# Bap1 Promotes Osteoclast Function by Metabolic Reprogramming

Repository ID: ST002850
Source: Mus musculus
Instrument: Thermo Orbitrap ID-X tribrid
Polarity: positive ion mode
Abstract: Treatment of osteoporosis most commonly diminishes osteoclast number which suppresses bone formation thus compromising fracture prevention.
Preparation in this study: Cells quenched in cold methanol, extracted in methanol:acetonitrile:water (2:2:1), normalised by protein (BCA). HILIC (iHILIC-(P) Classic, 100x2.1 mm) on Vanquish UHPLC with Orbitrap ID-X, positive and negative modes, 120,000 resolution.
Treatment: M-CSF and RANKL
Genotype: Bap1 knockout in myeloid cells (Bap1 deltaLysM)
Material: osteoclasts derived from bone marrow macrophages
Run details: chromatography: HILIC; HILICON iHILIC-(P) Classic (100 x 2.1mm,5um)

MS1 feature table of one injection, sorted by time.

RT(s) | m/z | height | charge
202 | 191.104 | 1.1e4 | -
202 | 356.147 | 1.0e4 | -
202 | 200.128 | 1.0e4 | -
202 | 206.154 | 9.6e3 | -
202 | 257.149 | 9.4e3 | -
202 | 126.077 | 9.4e3 | -
202 | 527.793 | 8.0e3 | -
202 | 95.024 | 7.5e3 | -
202 | 103.056 | 7.3e3 | -
202 | 125.060 | 6.8e3 | -
202 | 347.000 | 4.8e3 | -
204 | 368.425 | 1.6e5 | 1
204 | 228.098 | 7.7e4 | -
204 | 374.378 | 2.0e4 | -
204 | 116.037 | 1.6e4 | -
204 | 167.083 | 1.6e4 | -
204 | 276.196 | 1.5e4 | -
204 | 178.123 | 1.1e4 | -
204 | 113.048 | 1.1e4 | -
204 | 549.065 | 7.6e3 | -
204 | 291.999 | 7.4e3 | -
204 | 94.065 | 7.2e3 | -
206 | 326.378 | 1.6e5 | 1
206 | 388.394 | 3.3e4 | -
206 | 392.052 | 1.0e4 | -
207 | 234.077 | 2.5e4 | -
207 | 338.342 | 2.4e4 | -
207 | 165.102 | 9.5e3 | -
207 | 79.451 | 7.0e3 | -
209 | 127.073 | 8.3e4 | -
209 | 130.086 | 2.5e4 | -
209 | 570.329 | 9.1e3 | -
209 | 109.065 | 8.6e3 | -
211 | 91.029 | 1.1e5 | -
211 | 340.394 | 5.8e4 | -
211 | 555.056 | 2.7e4 | -
211 | 130.109 | 1.5e4 | -
211 | 723.053 | 1.4e4 | -
211 | 188.070 | 8.8e3 | -
211 | 312.547 | 8.0e3 | -
213 | 364.552 | 1.2e4 | -
213 | 88.064 | 9.4e3 | -
213 | 79.452 | 7.9e3 | -
215 | 716.025 | 1.7e4 | -
218 | 105.045 | 1.4e5 | -
218 | 450.048 | 1.1e5 | -
218 | 247.167 | 1.1e5 | -
218 | 332.351 | 1.1e5 | -
218 | 368.352 | 8.6e4 | -
218 | 341.045 | 7.3e4 | -
218 | 658.067 | 6.8e4 | -
218 | 132.102 | 6.5e4 | -
218 | 90.091 | 6.4e4 | -
218 | 550.064 | 5.0e4 | -
218 | 362.327 | 3.8e4 | -
220 | 118.091 | 1.6e5 | -
220 | 499.057 | 1.5e5 | -
220 | 262.165 | 1.5e5 | -
220 | 501.054 | 1.3e5 | -
220 | 395.047 | 1.2e5 | -
220 | 119.091 | 1.1e5 | -
220 | 83.083 | 1.0e5 | -
220 | 176.139 | 9.7e4 | -
220 | 606.063 | 9.2e4 | -
220 | 83.082 | 8.9e4 | -
220 | 447.052 | 7.1e4 | -
220 | 342.337 | 6.9e4 | -
220 | 556.055 | 6.7e4 | -
220 | 130.159 | 6.2e4 | -
220 | 718.022 | 5.3e4 | -
220 | 609.058 | 4.6e4 | -
220 | 222.149 | 3.8e4 | -
220 | 234.041 | 3.3e4 | -
220 | 527.292 | 3.2e4 | -
220 | 152.082 | 3.1e4 | -
220 | 202.078 | 2.6e3 | -
222 | 240.269 | 5.8e4 | -
222 | 198.149 | 4.7e4 | -
222 | 417.555 | 3.4e4 | -
222 | 118.080 | 3.2e4 | -
224 | 318.315 | 1.0e5 | -
225 | 118.083 | 1.3e5 | -
225 | 110.035 | 1.2e5 | -
227 | 137.050 | 1.4e5 | -
227 | 559.151 | 1.0e5 | -
227 | 346.311 | 9.0e4 | -
227 | 304.319 | 8.4e4 | -
227 | 813.397 | 7.2e4 | -
227 | 205.120 | 6.5e4 | -
227 | 242.158 | 6.5e4 | -
227 | 137.051 | 6.0e4 | -
227 | 720.019 | 3.2e4 | -
227 | 343.006 | 3.1e4 | -
229 | 91.053 | 1.5e5 | -
229 | 76.074 | 1.5e5 | -
229 | 212.237 | 1.5e5 | -
229 | 640.439 | 1.4e5 | -
229 | 373.062 | 1.2e5 | -
229 | 91.052 | 8.6e4 | -
229 | 327.141 | 8.2e4 | -
229 | 442.060 | 8.1e4 | -
229 | 144.102 | 7.7e4 | -
229 | 307.044 | 7.3e4 | -
229 | 400.183 | 7.2e4 | -
229 | 91.054 | 6.9e4 | -
229 | 660.063 | 6.5e4 | -
229 | 133.063 | 5.5e4 | -
230 | 448.051 | 1.5e5 | -
230 | 204.119 | 1.4e5 | -
230 | 204.117 | 1.3e5 | -
230 | 270.085 | 1.1e5 | -
230 | 87.100 | 1.1e5 | -
230 | 605.064 | 1.0e5 | -
230 | 607.060 | 1.0e5 | -
230 | 389.056 | 7.5e4 | -
230 | 132.104 | 6.6e4 | -
230 | 418.554 | 6.4e4 | -
230 | 104.037 | 5.8e4 | -
230 | 194.085 | 5.7e4 | -
232 | 256.300 | 1.6e5 | -
232 | 85.028 | 1.4e5 | -
232 | 629.839 | 5.8e4 | -
234 | 290.284 | 5.8e4 | -
234 | 285.217 | 3.3e4 | -
235 | 86.098 | 2.9e4 | -
235 | 360.362 | 2.2e4 | -
237 | 318.279 | 5.1e4 | -
237 | 175.054 | 4.2e4 | -
237 | 634.340 | 3.6e4 | -
237 | 322.176 | 2.3e4 | -
237 | 196.133 | 1.9e4 | -
239 | 276.268 | 1.3e5 | 1
239 | 162.076 | 7.3e4 | -
239 | 718.022 | 2.0e4 | -
239 | 124.076 | 1.8e4 | -
239 | 228.196 | 1.8e4 | -
239 | 464.206 | 1.6e4 | -
239 | 365.207 | 1.0e4 | -
239 | 714.029 | 9.1e3 | -
241 | 387.271 | 2.6e4 | -
241 | 132.106 | 2.1e4 | -
241 | 716.025 | 1.8e4 | -
241 | 345.003 | 1.5e4 | -
241 | 134.071 | 1.2e4 | -
241 | 118.089 | 1.2e4 | -
241 | 148.087 | 1.2e4 | -
241 | 722.016 | 1.1e4 | -
241 | 242.284 | 9.8e3 | -
241 | 173.128 | 9.4e3 | -
243 | 469.240 | 6.1e4 | 1
243 | 268.104 | 4.9e4 | -
243 | 348.326 | 4.1e4 | 1
243 | 479.261 | 2.9e4 | -
243 | 69.070 | 2.4e4 | -
243 | 209.092 | 1.8e4 | -
243 | 555.361 | 1.6e4 | -
243 | 157.097 | 1.5e4 | -
243 | 226.180 | 1.5e4 | -
243 | 121.101 | 1.3e4 | -
243 | 74.060 | 1.2e4 | -
243 | 141.066 | 9.9e3 | -
244 | 228.269 | 1.3e5 | 1
244 | 224.113 | 6.9e4 | -
244 | 730.167 | 4.0e4 | -
244 | 515.355 | 3.4e4 | -
244 | 244.079 | 3.0e4 | -
244 | 206.102 | 2.7e4 | -
244 | 238.093 | 1.3e4 | -
244 | 326.071 | 1.2e4 | -
244 | 326.218 | 1.2e4 | -
244 | 341.009 | 1.0e4 | -
244 | 206.154 | 8.5e3 | -
244 | 121.040 | 6.8e3 | -
246 | 204.087 | 1.4e5 | 1
246 | 88.076 | 7.1e4 | -
246 | 222.097 | 7.0e4 | -
246 | 186.076 | 5.5e4 | -
246 | 181.064 | 3.6e4 | -
246 | 96.044 | 2.7e4 | -
246 | 132.106 | 2.6e4 | -
246 | 144.066 | 1.9e4 | -
246 | 108.068 | 1.5e4 | -
246 | 585.840 | 1.4e4 | -
246 | 86.098 | 1.2e4 | -
246 | 86.060 | 1.1e4 | -
246 | 134.106 | 1.1e4 | -
246 | 126.077 | 6.7e3 | -
248 | 415.212 | 3.3e4 | -
248 | 460.313 | 3.1e4 | -
248 | 195.123 | 2.9e4 | -
248 | 245.150 | 1.9e4 | -
248 | 271.202 | 1.4e4 | -
248 | 217.097 | 1.3e4 | -
248 | 199.181 | 1.1e4 | -
248 | 137.096 | 1.0e4 | -
248 | 149.082 | 7.3e3 | -
248 | 344.228 | 5.9e3 | -
250 | 148.097 | 5.8e4 | -
250 | 716.346 | 3.5e4 | -
250 | 671.852 | 3.5e4 | 2
